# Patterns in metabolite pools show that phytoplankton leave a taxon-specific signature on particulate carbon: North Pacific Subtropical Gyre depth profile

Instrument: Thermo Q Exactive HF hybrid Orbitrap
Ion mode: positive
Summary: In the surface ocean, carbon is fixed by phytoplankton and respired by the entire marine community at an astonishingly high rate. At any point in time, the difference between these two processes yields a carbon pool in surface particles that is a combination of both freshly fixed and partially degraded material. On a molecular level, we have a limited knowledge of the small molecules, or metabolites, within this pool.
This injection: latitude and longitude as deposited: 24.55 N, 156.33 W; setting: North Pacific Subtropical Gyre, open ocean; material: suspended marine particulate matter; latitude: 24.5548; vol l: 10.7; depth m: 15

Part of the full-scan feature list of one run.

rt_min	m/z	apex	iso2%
2.56	142.061	8.2e4	-
2.56	100.051	7.6e4	-
2.56	130.069	6.1e4	-
2.56	245.186	6.9e5	-
2.57	295.165	2.1e5	-
2.60	171.102	9.1e4	-
2.60	183.989	7.4e4	-
2.60	173.117	5.6e4	-
2.61	180.575	5.7e4	-
2.62	124.044	8.1e4	-
2.62	94.547	1.0e5	-
2.63	171.101	6.0e4	-
2.66	141.959	2.2e5	-
2.66	142.052	6.0e4	-
2.67	171.102	5.4e4	-
2.68	292.129	9.8e4	-
2.68	170.985	5.9e4	-
2.70	176.103	6.4e4	-
2.70	101.035	5.6e4	-
2.70	142.051	5.3e4	-
2.70	271.227	6.6e4	-
2.71	123.117	2.0e5	-
2.71	107.086	1.2e5	-
2.71	151.112	7.5e4	-
2.71	183.989	7.2e4	-
2.71	171.102	6.5e4	-
2.71	180.575	5.7e4	-
2.72	99.075	5.8e4	-
2.73	287.190	1.9e5	-
2.73	303.142	1.2e5	-
2.74	361.147	4.4e5	-
2.74	298.186	9.7e4	-
2.74	281.160	8.6e4	-
2.75	384.223	2.9e5	-
2.75	216.096	2.0e5	-
2.75	339.165	1.2e5	-
2.75	214.116	7.1e4	-
2.75	326.218	6.9e4	-
2.75	153.066	5.4e4	-
2.75	102.055	6.5e5	-
2.75	111.044	5.2e5	-
2.75	104.071	4.4e5	-
2.75	141.047	3.4e5	-
2.75	145.050	3.1e5	-
2.75	129.055	3.1e5	-
2.75	115.039	3.0e5	-
2.75	109.029	2.8e5	-
2.75	126.055	1.4e5	-
2.75	141.055	7.0e4	-
2.75	171.102	6.6e4	-
2.75	97.029	6.1e4	-
2.75	113.035	5.0e4	-
2.76	188.201	6.2e4	-
2.76	180.575	5.4e4	-
2.77	98.513	5.5e5	-
2.77	356.192	4.5e5	-
2.77	229.155	8.3e4	-
2.77	100.064	7.0e4	-
2.78	444.163	5.0e4	-
2.79	262.119	8.0e4	-
2.79	393.210	7.2e4	-
2.79	180.575	5.2e4	-
2.79	111.969	7.6e4	-
2.80	388.254	2.2e5	-
2.80	371.228	1.2e5	-
2.80	161.056	7.6e4	-
2.80	189.135	5.0e4	-
2.80	132.085	1.7e5	-
2.80	295.165	1.5e5	-
2.80	416.286	9.0e4	-
2.80	189.149	5.5e4	-
2.80	92.071	5.1e4	-
2.82	111.044	5.2e5	-
2.82	113.024	3.7e5	-
2.82	145.050	3.6e5	-
2.82	99.045	3.3e5	-
2.82	129.055	3.2e5	-
2.82	103.051	3.0e5	-
2.82	115.039	2.6e5	-
2.82	109.029	2.6e5	-
2.82	171.102	7.7e4	-
2.82	400.254	7.3e4	-
2.82	185.117	5.4e4	-
2.82	129.102	2.5e5	-
2.82	126.066	1.1e5	-
2.82	149.092	1.0e5	-
2.82	183.989	6.8e4	-
2.83	122.045	5.1e4	-
2.84	109.029	2.9e5	-
2.84	129.055	1.9e5	-
2.84	154.061	5.5e4	-
2.85	177.114	5.5e4	-
2.86	172.108	2.6e5	-
2.86	110.522	1.7e5	-
2.86	372.223	1.4e5	-
2.86	155.093	1.3e5	-
2.86	142.052	6.5e4	-
2.86	146.129	6.4e4	-
2.86	130.061	1.5e5	-
2.86	96.081	1.2e5	-
2.86	117.103	1.1e5	-
2.87	377.178	1.1e5	-
2.87	355.196	7.9e4	-
2.88	214.115	7.2e4	-
2.90	329.134	1.2e5	-
2.90	182.093	5.1e4	-
2.91	156.077	2.1e5	-
2.91	134.045	2.1e5	-
2.91	163.071	1.7e5	-
2.91	146.093	1.1e5	-
2.91	174.088	9.9e4	-
2.91	173.092	8.4e4	-
2.91	184.108	8.2e4	-
2.91	345.145	8.0e4	-
2.91	149.056	6.0e4	-
2.91	91.051	1.4e5	-
2.91	173.117	5.6e4	-
2.92	115.039	7.6e5	-
2.92	99.045	5.1e5	-
2.92	113.024	3.5e5	-
2.92	141.047	3.4e5	-
2.92	447.347	3.2e5	-
2.92	169.122	2.1e5	-
2.92	141.055	1.4e5	-
2.92	97.029	9.5e4	-
2.92	171.102	8.2e4	-
2.92	153.055	7.4e4	-
2.92	214.064	6.6e4	-
2.92	163.075	5.6e4	-
2.93	361.147	3.6e5	-
2.93	260.222	1.1e5	-
2.93	276.134	1.1e5	-
2.94	216.096	1.8e5	-
2.94	321.519	6.2e4	-
2.95	134.064	8.9e4	-
2.95	158.962	4.6e5	-
2.95	131.974	3.7e5	-
2.95	356.192	3.4e5	-
2.95	384.223	2.9e5	-
2.95	135.077	2.0e5	-
2.95	110.522	1.7e5	-
2.95	159.077	9.7e4	-
2.96	133.061	2.8e5	-
2.96	176.972	1.4e5	-
2.96	104.035	1.4e5	-
2.96	128.951	1.3e5	-
2.96	186.956	1.2e5	-
2.96	148.977	1.0e5	-
2.96	200.972	7.0e4	-
2.96	339.165	1.6e5	-
2.96	214.115	6.7e4	-
2.97	143.045	6.3e4	-
2.97	172.072	6.3e4	-
2.97	171.102	5.6e4	-
2.97	197.154	6.7e4	-
2.99	266.160	6.1e5	-
2.99	325.176	1.6e5	-
3.00	175.071	6.7e4	-
3.00	333.156	6.1e4	-
3.00	171.102	5.5e4	-
3.00	141.047	3.3e5	-
3.00	177.087	6.0e4	-
3.00	137.065	5.9e4	-
3.00	183.988	5.5e4	-
3.00	119.045	5.5e4	-
3.01	180.160	1.4e5	-
3.01	110.522	1.4e5	-
3.02	111.044	5.7e5	-
3.02	109.029	4.8e5	-
3.02	99.045	4.1e5	-
3.02	145.050	3.9e5	-
3.02	113.024	3.8e5	-
3.02	128.107	3.4e5	-
3.02	129.055	2.4e5	-
3.02	159.969	2.4e5	-
3.02	115.039	2.1e5	-
3.02	97.029	6.5e4	-
3.02	214.115	6.4e4	-
3.02	208.191	2.7e5	-
3.02	171.102	6.4e4	-
3.03	243.183	1.3e5	-
3.04	289.128	5.7e4	-
3.04	196.091	1.8e5	-
3.04	150.085	1.3e5	-
3.06	188.103	1.2e5	-
3.06	132.077	8.4e4	-
3.06	183.989	5.4e4	-
3.08	316.212	5.5e4	-
3.08	171.102	5.2e4	-
3.11	145.050	5.9e5	-
3.11	129.055	5.7e5	-
3.11	99.045	5.1e5	-
3.11	113.024	5.1e5	-
3.11	115.039	3.8e5	-
3.11	110.060	2.2e5	-
3.11	126.055	1.9e5	-
3.11	110.522	1.6e5	-
3.11	141.055	1.5e5	-
3.11	97.029	9.1e4	-
3.11	112.040	8.8e4	-
3.11	142.051	6.6e4	-
3.11	153.055	6.4e4	-
3.11	183.988	6.0e4	-
3.11	139.087	5.4e4	-
3.11	140.071	5.4e4	-
3.11	151.075	5.3e4	-
3.12	222.099	1.4e5	-
3.12	457.113	1.3e5	-
3.13	118.050	2.0e5	-
3.13	159.011	1.6e5	-
3.13	159.113	7.1e4	-
3.13	142.086	5.5e4	-
3.13	200.038	1.2e5	-
3.13	120.981	6.6e4	-
3.13	123.081	5.8e4	-
3.14	214.115	7.5e4	-
3.15	332.218	1.0e5	-
3.15	226.975	5.6e4	-
3.17	145.050	7.2e5	-
3.17	123.056	6.5e5	-
3.17	141.047	5.1e5	-
3.17	113.024	3.8e5	-
3.17	109.029	3.4e5	-
3.17	115.039	3.3e5	-
3.17	129.055	2.9e5	-
3.17	95.086	2.7e5	-
3.17	249.134	2.6e5	-
3.17	259.148	2.0e5	-
3.17	124.040	1.9e5	-
3.17	216.096	1.8e5	-
3.17	448.351	1.0e5	-
3.17	171.102	7.4e4	-
3.17	137.133	6.1e4	-
3.17	153.055	5.8e4	-
3.17	181.122	5.7e4	-
3.18	439.102	1.5e5	-
3.18	161.092	6.7e4	-
3.18	100.059	5.0e4	-
3.19	127.087	4.7e5	-
3.19	133.097	3.5e5	-
3.19	106.050	2.2e5	-
3.19	145.097	1.8e5	-
3.19	216.096	1.5e5	-
3.19	174.124	9.3e4	-
3.19	199.119	7.3e4	-
3.20	221.170	1.6e5	-
3.22	92.035	1.0e5	-
3.23	114.067	6.6e5	-
3.23	130.134	1.4e5	-
3.23	214.064	6.9e4	-
3.24	334.140	9.0e4	-
3.24	186.087	1.3e5	-
3.24	98.097	6.0e4	-
3.26	346.234	5.9e4	-
3.26	316.223	9.2e4	-
3.27	100.087	5.4e5	-
3.27	102.067	1.0e5	-
3.28	302.208	1.5e5	-
3.28	156.113	8.9e4	-
3.28	129.122	6.0e4	-
3.29	111.045	7.3e5	-
3.29	145.050	3.3e5	-
3.29	109.029	3.1e5	-
3.29	129.055	2.6e5	-
3.29	115.039	2.3e5	-
3.29	249.134	1.5e5	-
3.29	123.044	1.3e5	-
3.29	171.102	6.7e4	-
3.31	113.108	5.1e5	-
3.31	144.113	3.6e5	-
3.31	185.140	8.0e4	-
3.31	157.109	5.9e4	-
3.31	143.101	5.7e4	-
3.32	113.071	6.3e5	-
3.32	115.087	3.5e5	-
3.32	216.096	1.4e5	-
3.32	168.077	8.4e4	-
3.33	141.047	2.3e5	-
3.33	433.030	2.3e5	-
3.33	144.077	1.5e5	-
3.33	112.967	7.9e4	-
3.35	211.119	6.2e4	-
3.35	137.082	2.5e5	-
3.35	152.118	1.7e5	-
3.35	129.128	8.6e4	-
3.35	171.101	5.3e4	-
3.38	352.187	7.6e4	-
3.38	322.176	6.7e4	-
3.39	181.109	1.3e5	-
3.39	152.082	6.9e4	-
3.39	358.209	1.1e5	-
3.39	433.532	7.0e4	-
3.40	145.050	7.3e5	-
3.40	129.055	6.9e5	-
3.40	113.024	6.9e5	-
3.40	115.039	6.6e5	-
3.40	109.029	6.2e5	-
3.40	99.045	4.7e5	-
3.40	231.116	4.3e5	-
3.40	180.990	1.2e5	-
3.40	97.029	8.6e4	-
3.40	171.102	8.4e4	-
3.40	137.060	7.9e4	-
3.40	131.071	7.7e4	-
3.40	173.117	6.8e4	-
3.40	214.115	6.2e4	-
3.40	138.055	6.1e4	-
3.40	153.055	5.9e4	-
3.40	142.051	5.6e4	-
3.40	187.133	5.4e4	-
3.40	137.065	5.1e4	-
3.40	181.988	1.3e5	-
3.40	141.077	5.7e4	-
3.41	109.076	4.8e5	-
3.41	99.092	3.8e5	-
3.41	130.098	2.5e5	-
3.43	167.129	2.9e5	-
3.43	169.145	1.7e5	-
3.43	127.106	1.4e5	-
3.44	216.095	1.2e5	-
3.44	171.124	5.0e4	-
3.45	163.039	1.8e5	-
3.45	142.123	7.7e4	-
3.46	141.114	1.0e5	-
3.46	132.113	6.0e4	-
3.46	131.045	1.3e5	-
3.47	366.203	9.0e4	-
3.48	213.149	6.6e4	-
3.48	330.239	6.1e4	-
3.48	216.096	1.3e5	-
3.48	373.245	6.5e4	-
3.50	141.047	1.6e5	-
3.50	145.050	1.4e5	-
3.52	332.218	1.3e5	-
3.53	211.131	6.7e4	-
3.53	171.138	4.9e5	-
3.53	359.229	5.1e4	-
3.54	297.127	1.1e5	-
3.54	331.137	5.7e4	-
3.55	326.181	5.4e4	-
3.56	418.553	7.0e4	-
3.57	333.550	6.9e4	-
3.58	336.192	6.4e4	-
3.60	302.208	1.1e5	-
3.60	136.062	5.6e5	-
3.61	251.186	2.0e5	-
3.61	316.223	1.5e5	-
3.61	273.167	1.4e5	-
3.61	216.096	1.3e5	-
3.62	346.234	6.7e4	-
3.62	382.198	5.3e4	-
3.63	432.281	2.9e5	-
3.63	415.254	1.1e5	-
3.63	279.171	7.6e4	-
3.63	339.854	5.0e4	-
3.63	460.312	9.1e4	-
3.63	437.236	6.5e4	-
3.64	113.024	4.1e5	-
3.64	231.116	3.7e5	-
3.64	145.050	3.0e5	-
3.64	109.029	2.8e5	-
3.64	111.045	2.5e5	-
3.64	129.055	2.2e5	-
3.64	115.039	1.8e5	-
3.64	200.038	1.4e5	-
3.64	183.989	1.0e5	-
3.64	228.232	9.7e4	-
3.64	214.064	5.6e4	-
3.64	137.065	5.4e4	-
3.64	142.051	5.1e4	-
3.65	110.072	1.4e5	-
3.65	122.072	3.9e5	-
3.65	139.098	3.2e5	-
3.65	112.087	2.6e5	-
3.65	138.103	2.4e5	-
3.65	165.114	2.4e5	-
3.65	128.082	2.2e5	-
3.65	150.103	1.8e5	-
3.65	154.134	8.9e4	-
3.65	107.061	8.7e4	-
3.65	114.103	7.6e4	-
3.66	204.196	2.3e5	-
3.66	183.124	1.4e5	-
3.66	153.114	8.1e4	-
3.66	206.140	5.7e4	-
3.67	111.045	2.7e5	-
3.67	94.546	1.9e5	-
3.67	206.045	1.5e5	-
3.67	273.116	1.1e5	-
3.67	182.033	8.3e4	-
3.67	169.109	7.8e4	-
3.67	114.559	5.9e4	-
3.67	165.068	1.1e5	-
3.67	167.093	5.6e4	-
3.68	192.062	1.9e5	-
3.68	262.050	1.1e5	-
3.69	180.073	5.0e5	-
3.69	142.052	5.9e4	-
3.69	241.105	5.9e4	-
3.69	145.050	3.5e5	-
